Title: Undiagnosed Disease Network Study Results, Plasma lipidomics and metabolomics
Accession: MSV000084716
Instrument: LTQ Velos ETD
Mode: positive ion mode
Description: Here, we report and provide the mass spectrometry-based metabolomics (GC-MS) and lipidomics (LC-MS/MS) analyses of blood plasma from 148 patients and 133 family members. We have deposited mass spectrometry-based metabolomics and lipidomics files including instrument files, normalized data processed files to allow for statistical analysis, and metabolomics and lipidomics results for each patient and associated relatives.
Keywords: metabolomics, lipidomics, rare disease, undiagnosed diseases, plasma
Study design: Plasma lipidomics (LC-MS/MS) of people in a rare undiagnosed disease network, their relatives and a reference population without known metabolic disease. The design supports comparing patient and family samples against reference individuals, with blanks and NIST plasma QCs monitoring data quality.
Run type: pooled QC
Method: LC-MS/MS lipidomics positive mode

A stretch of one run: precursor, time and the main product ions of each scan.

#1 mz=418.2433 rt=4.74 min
123.0798 (11), 189.0310 (200), 245.0935 (999), 301.1561 (177)

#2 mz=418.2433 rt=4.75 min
245.1181 (354), 300.0286 (23), 301.1510 (999), 319.3048 (13), 331.2864 (14), 359.2374 (29), 361.3214 (17), 363.1716 (112), 373.2719 (18), 383.2719 (21), 384.3211 (16), 401.3460 (183), 402.3208 (60)

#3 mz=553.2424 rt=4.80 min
251.1484 (125), 295.2047 (126), 307.2656 (102), 309.1887 (223), 323.0965 (165), 325.2434 (105), 337.2417 (108), 353.2948 (111), 365.2224 (138), 367.2500 (130), 381.2641 (106), 421.3742 (134), 423.3799 (349), 439.3900 (155), 463.3356 (196), 465.3387 (222), 493.3659 (285), 495.3389 (999), 507.3689 (120), 517.4352 (130), 534.5393 (236), 535.4343 (740)

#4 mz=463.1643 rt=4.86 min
104.1426 (43), 123.0683 (56), 253.1643 (70), 275.0851 (255), 277.1792 (47), 305.3014 (52), 333.2175 (54), 349.2435 (60), 351.1465 (121), 361.3068 (51), 363.3433 (73), 375.2794 (72), 401.3382 (73), 403.2447 (204), 405.2658 (103), 407.1281 (898), 417.3736 (64), 427.3263 (138), 428.2250 (73), 444.4181 (240), 445.3074 (999), 446.2631 (247)

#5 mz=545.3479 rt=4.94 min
123.0070 (98), 355.2473 (100), 359.1902 (125), 371.3509 (107), 415.2649 (254), 447.2212 (119), 455.4236 (94), 457.2947 (202), 468.4012 (93), 469.4042 (107), 478.3290 (439), 479.1539 (112), 484.4822 (98), 485.2743 (287), 486.3764 (104), 487.3435 (260), 501.3241 (191), 509.3122 (136), 510.2808 (327), 526.5601 (124), 527.4050 (999), 528.3862 (547)

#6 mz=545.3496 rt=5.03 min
296.8578 (99), 371.2484 (121), 413.3391 (92), 415.3441 (222), 449.2017 (101), 450.3381 (179), 451.6732 (160), 455.4269 (92), 457.3014 (168), 468.4972 (254), 471.3951 (140), 478.2160 (366), 485.3023 (182), 487.3960 (286), 488.2903 (447), 499.4499 (113), 501.3721 (114), 509.4343 (114), 510.2839 (279), 526.5719 (169), 527.4872 (999), 528.3685 (482)

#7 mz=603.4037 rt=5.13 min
269.2132 (13), 473.4090 (23), 505.0754 (13), 510.1097 (39), 511.0625 (14), 515.4136 (11), 536.8565 (23), 543.2623 (25), 544.5353 (45), 545.4272 (999), 567.4043 (10), 568.4843 (15), 584.8492 (23), 585.5082 (147), 586.4979 (87), 595.0683 (15)

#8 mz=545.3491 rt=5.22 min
267.1315 (102), 415.2039 (125), 444.9380 (189), 447.0129 (75), 450.2370 (79), 457.2981 (128), 468.5350 (153), 478.1270 (137), 485.1999 (229), 486.3720 (110), 487.4238 (119), 489.1477 (86), 498.3011 (85), 499.1946 (174), 501.2639 (73), 509.4055 (122), 510.3787 (164), 526.2250 (89), 527.3618 (598), 528.3004 (574), 536.2166 (168), 545.3470 (999)

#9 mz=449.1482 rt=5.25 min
123.0754 (27), 169.0271 (21), 318.2837 (29), 319.1680 (42), 321.2975 (23), 335.2060 (35), 349.1867 (22), 355.9604 (285), 356.7940 (31), 361.3549 (39), 385.2525 (25), 389.2392 (83), 391.3122 (44), 393.0753 (999), 403.3736 (48), 405.2282 (32), 413.3573 (84), 414.3093 (29), 430.3776 (105), 431.3106 (429), 432.3299 (131), 440.9090 (40)

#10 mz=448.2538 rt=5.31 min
97.1213 (161), 99.0152 (137), 111.0396 (101), 113.0774 (134), 115.0923 (196), 123.0283 (202), 141.0882 (158), 155.1215 (96), 157.0673 (176), 169.0668 (354), 204.0877 (112), 318.2257 (333), 355.7876 (318), 371.0373 (143), 402.4486 (87), 403.4150 (105), 411.3394 (101), 412.3839 (155), 413.2260 (329), 429.3422 (405), 430.3767 (713), 431.2180 (999)

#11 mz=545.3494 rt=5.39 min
320.8596 (56), 322.0083 (85), 344.3925 (72), 355.3356 (72), 366.3173 (93), 415.2701 (78), 445.5247 (76), 457.2521 (116), 471.3398 (53), 476.3278 (53), 478.3567 (656), 479.1948 (95), 485.5342 (79), 487.4060 (79), 509.3612 (74), 510.3362 (58), 526.4969 (133), 527.4155 (391), 528.3759 (247), 535.7575 (300), 536.5293 (999), 539.3749 (54)

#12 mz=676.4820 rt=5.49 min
190.0710 (13), 576.3013 (209), 577.1245 (44), 615.8304 (11), 616.6302 (20), 617.8391 (163), 618.4708 (999), 641.5209 (16), 658.4874 (30), 659.4112 (29), 667.9620 (14)

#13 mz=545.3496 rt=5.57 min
272.2997 (588), 273.3092 (999), 274.2024 (116), 283.2378 (142), 297.1224 (106), 415.2210 (151), 425.3265 (114), 445.1409 (296), 454.3292 (111), 459.2288 (440), 460.0211 (195), 468.1488 (180), 478.5732 (159), 481.4757 (106), 487.3667 (105), 499.1295 (157), 500.3623 (121), 509.7641 (130), 510.3774 (188), 527.3107 (954), 528.3996 (489), 536.5200 (172)

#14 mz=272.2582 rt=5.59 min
87.0670 (117), 100.0854 (953), 104.1429 (54), 254.3115 (999), 255.1862 (404)

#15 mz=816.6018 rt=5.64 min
251.7534 (12), 272.2640 (96), 330.3625 (14), 679.3960 (12), 714.7941 (25), 723.4615 (459), 724.1204 (182), 756.9023 (35), 758.0447 (199), 758.6518 (999)

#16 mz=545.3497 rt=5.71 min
272.3143 (968), 273.2484 (718), 324.8954 (185), 371.3783 (150), 387.2968 (161), 397.3261 (155), 415.3346 (235), 443.2641 (154), 444.2168 (594), 445.0207 (845), 450.3894 (266), 457.3262 (204), 459.0804 (160), 469.3127 (175), 483.2192 (454), 498.9149 (136), 509.4685 (350), 510.4682 (193), 513.3661 (141), 526.5211 (139), 527.3925 (999), 528.4028 (658)

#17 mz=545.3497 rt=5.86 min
184.1152 (166), 243.1934 (129), 271.1707 (165), 283.2697 (139), 359.2826 (206), 372.0853 (178), 401.0928 (259), 429.3365 (128), 441.2985 (249), 443.3645 (146), 447.2896 (184), 485.3206 (288), 487.2631 (285), 491.0668 (371), 499.4307 (215), 509.4821 (220), 510.3764 (238), 511.3965 (158), 526.4160 (174), 527.4215 (999), 528.3010 (674), 536.3508 (472)

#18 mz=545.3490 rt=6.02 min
184.1269 (176), 185.0750 (116), 186.0641 (56), 283.2469 (40), 355.2349 (53), 357.0924 (48), 387.3528 (51), 413.3487 (41), 415.2058 (119), 469.3209 (53), 471.2705 (40), 485.2009 (103), 487.3777 (67), 499.2939 (44), 501.2998 (95), 509.3648 (64), 510.2823 (113), 513.3688 (44), 526.3436 (999), 527.3715 (818), 528.3217 (264), 536.5114 (42)

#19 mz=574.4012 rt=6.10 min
251.2899 (11), 459.2801 (15), 466.4932 (32), 467.4808 (14), 472.1738 (51), 473.0872 (24), 481.0680 (999), 481.8520 (170), 483.1735 (15), 497.3103 (17), 499.4149 (13), 502.1455 (16), 507.7778 (19), 521.3168 (12), 538.6589 (10), 539.3844 (41), 555.5177 (16), 556.5790 (75), 557.3301 (105), 564.7240 (27), 565.4746 (34)

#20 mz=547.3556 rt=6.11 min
283.2122 (25), 345.1283 (23), 359.2268 (30), 373.2890 (36), 403.3651 (38), 417.3636 (42), 447.3324 (37), 449.1541 (26), 459.3157 (62), 485.3290 (37), 487.3584 (139), 488.4189 (29), 503.4307 (32), 511.5857 (89), 512.3796 (64), 528.4951 (96), 529.4459 (516), 530.4162 (199), 532.2864 (24), 538.3096 (53), 541.3159 (37), 547.3632 (999)

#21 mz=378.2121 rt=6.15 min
85.1108 (109), 95.1295 (129), 97.0565 (339), 99.1135 (578), 101.1342 (246), 111.0733 (244), 113.0495 (282), 115.1352 (390), 123.0942 (262), 141.0355 (275), 157.1209 (310), 248.1168 (314), 290.2697 (102), 318.2726 (131), 320.2640 (170), 321.2832 (156), 322.2165 (123), 342.3093 (113), 343.2541 (249), 359.3338 (300), 360.3340 (999), 361.2649 (508)

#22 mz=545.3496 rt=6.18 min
183.8873 (101), 255.2820 (140), 299.2889 (143), 310.3362 (111), 319.3353 (128), 326.3534 (91), 327.2600 (235), 341.2273 (168), 368.6869 (103), 376.2701 (85), 385.4694 (146), 387.2772 (121), 457.3551 (151), 466.4406 (109), 471.1565 (172), 478.3940 (322), 487.4370 (288), 501.3591 (197), 510.3623 (193), 526.5726 (303), 527.4117 (999), 528.4152 (376)

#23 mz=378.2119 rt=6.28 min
95.0460 (190), 97.0636 (257), 99.0495 (455), 101.0913 (272), 111.0744 (264), 113.1459 (339), 115.0849 (436), 123.0672 (330), 125.1664 (124), 131.1193 (84), 141.0629 (322), 157.0263 (294), 183.1840 (113), 231.1859 (110), 248.2246 (365), 289.8791 (116), 318.2130 (258), 343.1469 (280), 359.3574 (247), 360.3412 (999), 361.1978 (672), 363.2981 (92)

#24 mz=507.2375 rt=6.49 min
321.2774 (50), 347.2939 (42), 349.2023 (55), 377.2453 (65), 383.3225 (99), 391.3887 (55), 393.3344 (65), 399.9259 (264), 403.2773 (45), 407.4123 (71), 414.8695 (52), 419.3721 (104), 447.3165 (311), 449.3947 (113), 461.4809 (95), 463.3990 (48), 471.3966 (126), 472.3431 (47), 488.4425 (245), 489.3815 (999), 490.4052 (130), 498.8745 (602)

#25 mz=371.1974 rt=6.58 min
83.0568 (58), 101.0547 (43), 151.1427 (16), 159.0047 (426), 164.9914 (73), 211.0136 (67), 215.0512 (931), 268.3018 (12), 271.1928 (20), 283.2069 (13), 311.1494 (10), 315.1263 (60), 353.2359 (43), 371.1944 (999)

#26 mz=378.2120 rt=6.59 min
97.1140 (454), 99.0523 (490), 101.0683 (267), 109.1305 (98), 111.1372 (142), 113.1444 (427), 115.0530 (395), 123.1400 (432), 137.1451 (141), 141.1837 (226), 142.0163 (145), 157.1006 (315), 227.1171 (107), 231.1918 (90), 248.1050 (280), 318.3226 (222), 320.2843 (89), 332.4010 (98), 343.3196 (128), 359.4381 (274), 360.3349 (999), 361.2561 (670)

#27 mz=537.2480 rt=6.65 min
291.0488 (74), 339.3904 (80), 340.2465 (140), 349.1433 (87), 351.1731 (71), 379.3015 (107), 407.2668 (181), 409.3569 (63), 423.1787 (95), 437.0490 (323), 449.0975 (141), 476.6790 (71), 477.3435 (194), 479.2382 (387), 491.4129 (71), 501.3714 (178), 503.9619 (104), 518.3831 (251), 519.3871 (999), 520.1951 (272), 528.1288 (362), 528.9085 (85)

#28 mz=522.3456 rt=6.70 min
124.9804 (16), 184.0982 (871), 185.0676 (352), 186.0446 (209), 413.1700 (18), 422.0371 (15), 457.4250 (12), 468.5378 (11), 485.4421 (23), 486.5057 (18), 502.4592 (43), 503.4058 (321), 504.3746 (999), 505.4406 (11)

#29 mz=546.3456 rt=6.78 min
104.1067 (414), 105.1100 (100), 124.9995 (22), 181.0265 (10), 184.0732 (999), 185.0768 (308), 186.0775 (137), 258.1097 (16), 527.3315 (62), 528.3338 (61), 546.3450 (106)

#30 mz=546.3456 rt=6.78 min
184.0884 (222), 185.0795 (66), 186.1534 (11), 526.5900 (22), 527.4366 (999), 528.3732 (301), 529.4037 (19)

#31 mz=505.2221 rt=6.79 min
319.3790 (32), 362.3616 (56), 363.3212 (50), 364.3622 (50), 375.3883 (56), 389.3226 (35), 391.2877 (35), 404.9279 (56), 407.2677 (135), 417.3586 (51), 434.0578 (61), 443.4090 (42), 444.2983 (33), 445.3105 (187), 446.4090 (48), 447.3099 (47), 468.4413 (104), 469.4683 (133), 470.3386 (35), 486.5359 (242), 487.3883 (999), 488.3247 (220)

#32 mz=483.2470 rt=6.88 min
104.1068 (368), 105.1100 (15), 146.9819 (235), 184.0733 (976), 185.0771 (41), 258.1101 (19), 299.2583 (26), 337.2738 (109), 359.2561 (15), 405.2406 (12), 439.2225 (30), 464.3139 (106), 465.3172 (19), 483.2484 (999)

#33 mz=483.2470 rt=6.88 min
104.1368 (126), 147.0027 (56), 184.1017 (341), 185.0833 (25), 337.3519 (33), 359.3285 (49), 439.3929 (24), 464.4044 (999), 465.3765 (385)

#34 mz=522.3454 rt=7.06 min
168.0066 (11), 184.1001 (122), 185.0704 (62), 186.1313 (34), 359.3496 (13), 375.4213 (12), 376.4462 (18), 392.4290 (18), 422.4593 (12), 457.4491 (71), 458.4467 (95), 461.1774 (435), 462.1595 (14), 467.3822 (73), 468.4566 (98), 485.4253 (128), 486.4549 (150), 502.3852 (34), 503.4341 (197), 504.3904 (999), 505.3487 (29)

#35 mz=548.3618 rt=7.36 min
184.0867 (307), 185.1083 (92), 186.1405 (25), 418.2013 (14), 528.4211 (23), 529.4482 (999), 530.4291 (703), 531.3589 (31)

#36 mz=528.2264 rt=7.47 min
96.0804 (241), 104.1067 (24), 184.0732 (999), 378.2195 (14), 387.2888 (48), 469.2665 (11), 510.3820 (28), 528.2272 (298)

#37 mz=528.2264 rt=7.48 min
125.0123 (14), 184.0908 (685), 313.3034 (13), 378.2688 (25), 387.3625 (130), 466.3233 (16), 467.3369 (15), 469.3375 (19), 472.2565 (25), 484.3080 (12), 493.1910 (13), 509.5746 (45), 510.4339 (999), 511.3873 (58)

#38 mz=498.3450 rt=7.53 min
184.1968 (333), 185.1099 (107), 186.1284 (20), 479.4254 (999), 480.2346 (322)

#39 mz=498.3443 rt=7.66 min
104.0756 (81), 105.0969 (33), 184.0561 (304), 185.0750 (102), 186.0554 (37), 478.4563 (36), 479.3968 (999), 480.3542 (596)

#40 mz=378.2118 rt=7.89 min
97.1330 (412), 99.0102 (632), 101.0843 (258), 111.0617 (253), 113.0685 (350), 115.1418 (339), 123.1072 (258), 139.1496 (98), 141.1063 (287), 157.1400 (303), 171.2075 (94), 195.0466 (330), 196.0891 (107), 231.1909 (119), 248.1271 (402), 290.2427 (123), 318.0182 (212), 342.0464 (177), 343.2570 (208), 359.3603 (309), 360.3179 (999), 361.2153 (822)

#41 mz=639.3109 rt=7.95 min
147.1167 (11), 337.0232 (35), 338.0265 (38), 339.0288 (20), 393.0859 (55), 394.0891 (99), 395.0912 (69), 470.1194 (23), 471.1223 (27), 525.1779 (25), 526.1833 (179), 527.1859 (302), 581.2441 (26), 582.2456 (329), 583.2486 (999), 639.3113 (147)

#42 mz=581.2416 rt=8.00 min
469.1399 (16), 525.3446 (999), 526.1562 (305)

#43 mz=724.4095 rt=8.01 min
216.2076 (115), 533.4399 (139), 550.4076 (129), 552.4230 (119), 581.4338 (149), 594.3987 (206), 610.3307 (157), 620.3954 (140), 635.3959 (123), 637.3824 (174), 638.4637 (116), 648.5343 (177), 663.6326 (186), 664.5595 (203), 665.5694 (147), 671.5714 (112), 679.4844 (175), 688.5447 (150), 689.5408 (225), 706.3907 (999), 707.5504 (397), 716.1042 (132)

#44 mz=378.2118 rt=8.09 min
95.0953 (151), 99.1156 (551), 101.0667 (180), 109.1075 (172), 111.0962 (258), 113.1266 (381), 115.0675 (505), 123.1442 (354), 155.1624 (136), 157.0640 (504), 196.1995 (135), 231.1464 (194), 248.1798 (386), 302.3304 (157), 315.2975 (127), 318.1996 (254), 319.3036 (149), 320.3409 (128), 343.2793 (355), 359.4273 (373), 360.3560 (999), 361.2642 (927)

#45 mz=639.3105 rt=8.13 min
311.2972 (12), 337.0225 (42), 338.0270 (35), 339.0275 (31), 393.0860 (52), 394.0894 (102), 395.0916 (100), 470.1200 (26), 471.1234 (38), 525.1771 (20), 526.1833 (163), 526.3306 (12), 527.1864 (361), 582.2458 (232), 583.2491 (999), 639.3105 (145)

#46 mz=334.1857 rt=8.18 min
97.1327 (199), 99.1108 (160), 101.0677 (332), 109.1145 (148), 111.1288 (172), 113.0686 (128), 115.0959 (153), 123.1335 (140), 139.0954 (118), 149.0481 (235), 157.1335 (173), 167.1619 (120), 169.0403 (224), 171.1349 (312), 204.2418 (107), 215.1423 (280), 241.2787 (84), 257.1835 (85), 274.3447 (122), 299.2780 (184), 316.2447 (667), 317.1287 (999)

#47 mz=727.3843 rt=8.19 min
184.0734 (19), 283.1107 (10), 313.1204 (22), 369.1823 (144), 370.1862 (32), 557.2065 (59), 558.2087 (17), 613.2687 (419), 614.2722 (192), 615.2738 (14), 669.3304 (999), 670.3353 (521), 671.3385 (35), 727.3834 (253)

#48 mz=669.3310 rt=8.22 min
175.0156 (11), 181.0262 (170), 189.0313 (30), 227.0468 (27), 231.0785 (13), 239.0472 (12), 241.0628 (14), 245.0938 (68), 257.0576 (15), 283.1097 (111), 295.1091 (15), 297.1253 (18), 313.1201 (293), 327.1360 (15), 339.1720 (29), 353.1879 (28), 369.1825 (999), 383.1986 (34), 501.1440 (41), 557.2069 (565), 613.2697 (979), 669.3318 (479)

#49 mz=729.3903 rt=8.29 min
614.5726 (11), 669.5441 (113), 670.4622 (615), 671.4335 (999), 711.0161 (25), 711.7986 (16)

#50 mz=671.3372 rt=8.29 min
181.0260 (234), 182.0295 (55), 189.0312 (30), 227.0466 (34), 245.0936 (76), 246.0971 (42), 283.1093 (102), 284.1128 (85), 313.1197 (250), 314.1232 (222), 315.1252 (54), 369.1822 (634), 370.1859 (879), 371.1884 (286), 502.1469 (30), 557.2064 (136), 558.2092 (551), 559.2118 (293), 613.2681 (123), 614.2717 (999), 615.2753 (623), 671.3367 (335)

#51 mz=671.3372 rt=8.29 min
369.2556 (39), 370.2159 (52), 371.2255 (14), 557.2709 (16), 558.3074 (54), 559.2903 (26), 613.6618 (181), 614.4390 (999), 615.2697 (397)

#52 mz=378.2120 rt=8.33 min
95.0853 (15), 97.0647 (27), 99.0440 (44), 101.0596 (19), 113.0598 (16), 115.0753 (22), 123.0801 (26), 141.0906 (23), 142.0981 (11), 318.2098 (218), 319.1942 (999), 320.1983 (31), 336.2205 (58), 337.2053 (62), 360.2591 (12)

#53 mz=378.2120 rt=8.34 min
97.0919 (49), 99.0343 (65), 101.0623 (25), 111.0934 (16), 113.0594 (41), 115.1179 (33), 123.1449 (43), 141.0751 (39), 151.1842 (16), 157.0794 (48), 195.1209 (27), 248.2067 (33), 290.3542 (15), 318.2312 (67), 319.2049 (999), 320.2104 (57), 337.1810 (23), 342.3091 (18), 343.2841 (26), 359.2928 (39), 360.2136 (107), 361.1570 (100)

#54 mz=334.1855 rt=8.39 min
99.1183 (218), 109.0882 (141), 111.1406 (90), 113.0463 (250), 123.0988 (205), 125.1256 (96), 137.0988 (65), 149.1030 (179), 153.2023 (77), 155.0628 (94), 157.1053 (222), 167.1678 (174), 169.1530 (271), 171.0294 (307), 215.1379 (250), 257.2112 (99), 271.2148 (64), 274.1776 (164), 298.2940 (87), 299.2084 (177), 316.1868 (585), 317.1494 (999)

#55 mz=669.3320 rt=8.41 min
123.0416 (12), 175.0157 (13), 181.0261 (164), 189.0309 (28), 227.0471 (25), 231.0775 (10), 241.0625 (14), 245.0938 (73), 257.0567 (14), 283.1096 (119), 295.1097 (14), 297.1255 (17), 313.1199 (282), 327.1355 (14), 339.1724 (30), 353.1872 (28), 369.1824 (999), 383.1980 (39), 501.1442 (37), 557.2065 (558), 613.2692 (978), 669.3303 (464)

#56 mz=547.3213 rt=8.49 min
309.2756 (18), 359.1093 (21), 415.2797 (90), 417.2997 (57), 431.3739 (19), 433.3584 (301), 443.3757 (21), 447.2569 (23), 459.3877 (40), 485.5170 (31), 487.2661 (141), 488.2720 (71), 489.3533 (53), 493.4512 (35), 503.2905 (34), 511.3678 (100), 512.2733 (34), 515.4561 (20), 528.6645 (149), 529.4453 (999), 530.4363 (143), 538.3150 (24)

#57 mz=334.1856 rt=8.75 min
97.0919 (261), 99.1135 (129), 109.1145 (76), 111.0585 (167), 113.0439 (144), 115.0737 (271), 123.1208 (107), 127.0570 (73), 149.0333 (143), 157.0522 (230), 167.1498 (110), 169.0849 (337), 171.0644 (274), 203.1728 (81), 204.2589 (89), 215.1608 (122), 257.2701 (79), 271.2562 (86), 274.2170 (135), 299.2659 (163), 316.2110 (747), 317.1362 (999)

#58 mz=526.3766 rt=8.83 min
124.9930 (20), 184.0805 (876), 185.0697 (334), 186.0709 (184), 283.2052 (11), 327.3276 (13), 466.1178 (12), 506.5705 (38), 507.4713 (425), 508.4301 (999), 509.4135 (109)

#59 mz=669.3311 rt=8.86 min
175.0159 (12), 181.0262 (183), 189.0314 (31), 227.0470 (33), 231.0784 (11), 239.0469 (12), 241.0627 (15), 245.0938 (75), 257.0580 (16), 283.1097 (117), 295.1097 (14), 297.1252 (17), 313.1201 (318), 327.1361 (16), 339.1721 (29), 353.1877 (26), 369.1825 (999), 383.1987 (33), 501.1440 (42), 557.2070 (542), 613.2697 (910), 669.3318 (413)

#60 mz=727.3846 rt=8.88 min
309.1627 (179), 311.3112 (169), 369.3134 (169), 381.1913 (163), 425.3525 (179), 481.2442 (226), 483.3525 (201), 497.3816 (182), 537.3804 (205), 539.4007 (235), 553.4341 (170), 595.4151 (208), 597.4570 (488), 611.4720 (184), 613.4197 (180), 667.5463 (578), 668.5720 (242), 669.4552 (790), 692.5350 (226), 708.6351 (256), 709.6378 (999), 718.7393 (191)
